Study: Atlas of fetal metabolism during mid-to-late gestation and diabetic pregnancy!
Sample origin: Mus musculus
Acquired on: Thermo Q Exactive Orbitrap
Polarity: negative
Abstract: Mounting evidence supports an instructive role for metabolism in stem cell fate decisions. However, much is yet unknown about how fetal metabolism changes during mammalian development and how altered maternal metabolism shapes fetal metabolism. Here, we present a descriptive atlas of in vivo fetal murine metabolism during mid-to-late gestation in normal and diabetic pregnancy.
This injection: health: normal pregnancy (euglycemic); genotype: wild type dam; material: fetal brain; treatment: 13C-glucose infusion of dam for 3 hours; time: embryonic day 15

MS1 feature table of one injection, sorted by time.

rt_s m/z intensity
134 242.102 2.6e4
134 271.094 2.5e4
137 121.023 1.7e5
137 121.021 8.5e4
137 184.966 5.2e4
137 149.026 5.2e4
137 139.005 4.3e4
137 171.112 4.2e4
137 182.995 2.5e4
140 121.023 2.5e5
140 121.064 2.2e5
140 296.081 1.1e5
140 121.018 6.9e4
140 121.037 6.8e4
140 121.008 6.6e4
140 361.045 5.1e4
140 185.044 2.6e4
140 80.010 1.8e4
140 118.039 1.7e4
143 237.090 1.1e5
143 77.038 7.7e4
143 232.118 7.2e4
143 231.134 3.1e4
143 127.050 2.9e4
143 160.024 2.3e4
143 182.948 2.1e4
146 176.037 2.4e5
146 188.985 7.5e4
146 173.044 6.8e4
146 99.007 4.0e4
146 253.085 3.5e4
146 146.027 2.3e4
146 240.142 1.9e4
146 173.034 1.7e4
150 241.082 2.1e5
150 182.936 1.1e5
150 182.954 9.2e4
150 123.901 7.9e4
150 114.935 7.9e4
150 121.047 6.1e4
150 132.866 5.0e4
150 411.187 3.6e4
150 727.370 3.5e4
150 182.929 2.9e4
150 133.085 2.0e4
150 230.985 1.7e4
153 130.930 1.1e5
153 105.934 6.4e4
153 132.928 6.1e4
153 184.966 5.5e4
153 116.933 4.3e4
153 194.905 3.7e4
153 107.933 2.2e4
153 105.054 2.0e4
153 127.896 1.5e4
156 121.064 2.6e5
156 121.040 1.9e5
156 304.077 6.9e4
156 277.059 4.9e4
156 184.953 2.7e4
156 279.056 1.5e4
159 121.024 1.7e5
159 242.982 8.3e4
159 211.036 2.5e4
159 278.113 1.4e4
162 151.050 1.3e5
162 197.021 3.6e4
162 184.932 3.6e4
162 174.076 2.5e4
162 184.985 2.4e4
162 100.021 1.6e4
162 699.337 1.5e4
166 188.055 6.7e4
166 144.065 5.8e4
166 138.054 4.1e4
166 172.060 2.8e4
166 192.032 2.7e4
166 357.060 2.1e4
166 94.991 1.7e4
166 125.023 1.5e4
169 177.021 1.1e5
169 217.118 8.9e4
169 122.966 7.2e4
169 228.050 4.4e4
169 137.034 2.8e4
169 343.062 2.4e4
169 151.005 2.4e4
169 138.986 2.0e4
169 228.931 1.9e4
169 277.118 1.9e4
169 88.047 1.6e4
169 421.167 1.6e4
169 470.007 1.5e4
169 255.047 1.5e4
172 183.028 1.1e5
172 206.045 1.1e5
172 182.955 9.2e4
172 113.034 7.3e4
172 187.107 4.0e4
172 290.028 2.8e4
172 166.109 2.8e4
172 312.010 2.1e4
172 173.956 2.1e4
172 235.952 1.9e4
172 410.041 1.5e4
172 209.089 1.5e4
172 174.953 1.5e4
175 250.036 1.0e5
175 298.912 4.2e4
175 188.938 4.2e4
175 243.134 4.0e4
175 162.021 3.2e4
175 166.956 2.7e4
175 215.046 2.5e4
175 272.018 2.4e4
175 160.096 1.9e4
175 284.088 1.7e4
175 355.096 1.6e4
175 266.010 1.4e4
179 133.990 2.0e5
179 290.062 7.0e4
179 119.070 3.0e4
179 218.065 3.0e4
179 263.043 2.9e4
179 140.977 2.6e4
179 204.912 2.1e4
179 166.060 1.8e4
179 160.948 1.6e4
179 164.984 1.6e4
179 186.149 1.6e4
182 184.967 6.3e4
182 197.962 4.1e4
182 252.086 3.8e4
182 220.935 3.6e4
182 377.141 3.0e4
182 136.998 2.9e4
182 445.077 2.5e4
182 281.088 2.4e4
182 460.192 2.4e4
182 397.171 2.2e4
182 206.949 1.8e4
182 249.048 1.8e4
182 236.004 1.6e4
185 204.065 2.5e5
185 227.066 1.6e5
185 182.955 9.4e4
185 116.958 5.2e4
185 158.044 4.2e4
185 138.018 3.0e4
185 182.980 2.4e4
185 100.039 1.9e4
185 152.045 1.6e4
185 230.138 1.6e4
185 310.115 1.6e4
188 281.098 2.5e5
188 163.070 1.2e5
188 446.176 1.2e5
188 218.016 7.0e4
188 255.088 5.2e4
188 218.136 5.2e4
188 136.990 3.1e4
188 111.007 3.0e4
188 704.391 2.6e4
188 215.103 2.4e4
188 438.109 2.1e4
188 259.013 2.1e4
188 292.139 1.8e4
188 390.967 1.7e4
188 171.076 1.5e4
188 103.011 1.4e4
191 218.186 5.6e4
191 149.045 3.1e4
191 261.043 2.5e4
191 112.039 1.7e4
195 218.189 6.9e4
195 436.113 6.5e4
195 218.093 4.1e4
195 182.045 2.9e4
195 218.088 2.3e4
195 222.076 2.1e4
195 309.111 2.0e4
195 166.080 2.0e4
195 95.004 1.9e4
195 401.054 1.7e4
195 257.924 1.7e4
198 240.084 2.3e5
198 218.091 6.4e4
198 262.066 5.7e4
198 146.081 5.2e4
198 254.079 4.4e4
198 456.233 3.9e4
198 179.034 3.4e4
198 111.049 2.8e4
198 282.102 2.6e4
198 197.956 2.4e4
198 136.006 2.1e4
198 86.023 2.0e4
198 256.076 1.7e4
198 112.015 1.7e4
198 218.058 1.6e4
201 392.067 1.8e5
201 90.017 1.7e5
201 322.076 1.3e5
201 163.017 1.1e5
201 132.011 1.1e5
201 429.189 8.4e4
201 212.001 6.3e4
201 200.001 5.1e4
201 202.071 4.6e4
201 208.027 4.3e4
201 215.066 3.8e4
201 451.172 3.4e4
201 151.011 3.2e4
201 445.198 3.2e4
201 344.057 1.7e4
201 320.894 1.7e4
201 382.127 1.5e4
204 400.053 1.0e5
204 144.029 8.2e4
204 218.113 6.3e4
204 276.931 5.1e4
204 218.111 5.0e4
204 180.032 4.5e4
204 459.194 3.1e4
204 399.056 3.1e4
204 257.077 2.6e4
204 218.116 2.4e4
204 344.145 2.1e4
204 214.035 2.0e4
204 218.146 1.9e4
204 470.044 1.5e4
204 207.086 1.5e4
204 244.129 1.4e4
208 103.997 9.6e4
208 321.079 3.1e4
208 241.088 2.5e4
208 256.058 2.4e4
208 219.100 2.3e4
208 244.099 1.8e4
208 218.082 1.7e4
211 73.028 9.4e4
211 88.039 7.7e4
211 180.040 4.2e4
211 256.093 3.9e4
211 409.181 3.2e4
211 266.088 2.6e4
211 182.976 2.3e4
211 221.029 1.6e4
214 258.920 6.0e4
214 416.099 2.5e4
217 164.001 1.9e5
217 408.113 1.4e5
217 218.067 6.1e4
217 370.954 3.7e4
217 133.059 3.5e4
217 110.974 3.3e4
217 111.006 3.3e4
217 394.091 3.3e4
217 430.095 2.9e4
217 407.013 2.7e4
217 407.109 2.2e4
217 236.055 1.9e4
220 210.985 5.5e4
220 166.072 5.1e4
220 166.024 4.5e4
220 167.016 3.5e4
220 215.127 3.4e4
220 243.080 2.2e4
220 371.037 2.0e4
220 298.105 2.0e4
220 250.977 1.9e4
220 355.024 1.8e4
220 378.010 1.8e4
220 422.072 1.4e4
224 187.998 8.9e4
224 79.955 8.6e4
224 198.953 8.5e4
224 100.002 5.8e4
224 377.104 5.5e4
224 400.090 4.6e4
224 181.026 4.6e4
224 72.992 4.4e4
224 184.951 3.1e4
224 489.100 2.1e4
224 461.966 1.9e4
224 175.060 1.7e4
224 443.955 1.6e4
227 193.081 2.0e5
227 142.049 1.1e5
227 182.955 8.8e4
227 105.045 8.0e4
227 170.019 4.4e4
227 166.007 2.1e4
227 166.026 2.0e4
227 203.102 1.9e4
227 103.050 1.6e4
230 339.982 1.4e5
230 166.009 5.7e4
230 166.042 5.1e4
230 208.060 3.0e4
230 166.046 2.8e4
230 386.039 2.2e4
230 417.959 2.2e4
230 340.033 2.1e4
230 251.078 1.9e4
230 227.991 1.8e4
230 203.031 1.6e4
230 169.060 1.5e4
230 178.071 1.5e4
230 122.023 1.5e4
233 165.960 5.4e4
233 216.086 4.2e4
233 150.021 4.0e4
233 164.062 3.7e4
233 379.170 3.3e4
233 74.023 3.2e4
233 147.065 3.1e4
233 77.013 1.9e4
233 103.027 1.6e4
236 178.016 1.8e5
236 182.936 1.0e5
236 183.041 1.0e5
236 182.988 9.3e4
236 165.993 6.9e4
236 164.014 6.1e4
236 91.037 5.6e4
236 167.016 4.3e4
236 166.029 3.2e4
236 411.107 3.1e4
236 248.053 2.6e4
236 124.006 2.0e4
236 373.053 1.9e4
236 179.010 1.8e4
236 400.159 1.5e4
239 147.044 1.2e5
239 91.053 8.7e4
239 199.037 7.9e4
239 327.022 6.0e4
239 82.953 3.3e4
239 137.026 3.1e4
239 351.131 3.0e4
239 165.068 2.6e4
239 316.120 2.3e4
239 234.097 2.0e4
242 188.050 2.0e5
242 90.035 1.6e5
242 71.012 1.5e5
242 462.171 9.2e4
242 434.139 5.8e4
242 440.096 4.8e4
242 414.099 3.8e4
242 258.078 3.5e4
242 88.953 3.2e4
242 89.041 3.1e4
242 164.125 3.1e4
242 430.121 2.6e4
242 138.940 2.4e4
242 164.034 2.2e4
245 187.047 2.3e5
245 89.030 2.0e5
245 89.027 1.9e5
245 192.064 1.3e5
245 89.010 1.1e5
245 90.003 9.4e4
245 341.078 8.8e4
245 115.019 7.9e4
245 182.969 7.5e4
245 425.118 7.4e4
245 93.037 7.3e4
245 338.036 7.2e4
245 91.006 6.7e4
245 106.942 6.4e4
245 164.056 5.4e4
245 344.088 4.4e4
245 111.031 4.3e4
245 415.102 3.8e4
245 110.034 3.6e4
245 118.029 3.4e4
245 110.023 2.8e4
245 224.082 2.5e4
245 340.082 2.4e4
245 168.057 2.2e4
245 198.023 2.1e4
245 353.113 2.0e4
245 201.050 1.9e4
249 433.072 2.4e5
249 404.129 1.6e5
249 265.043 1.3e5
249 435.088 8.6e4
249 296.099 8.0e4
249 201.056 5.8e4
249 437.066 4.2e4
249 305.036 4.0e4
249 427.111 4.0e4
249 246.071 3.9e4
249 137.939 3.7e4
249 96.008 3.5e4
249 327.043 3.5e4
249 133.030 3.3e4
249 437.150 3.2e4
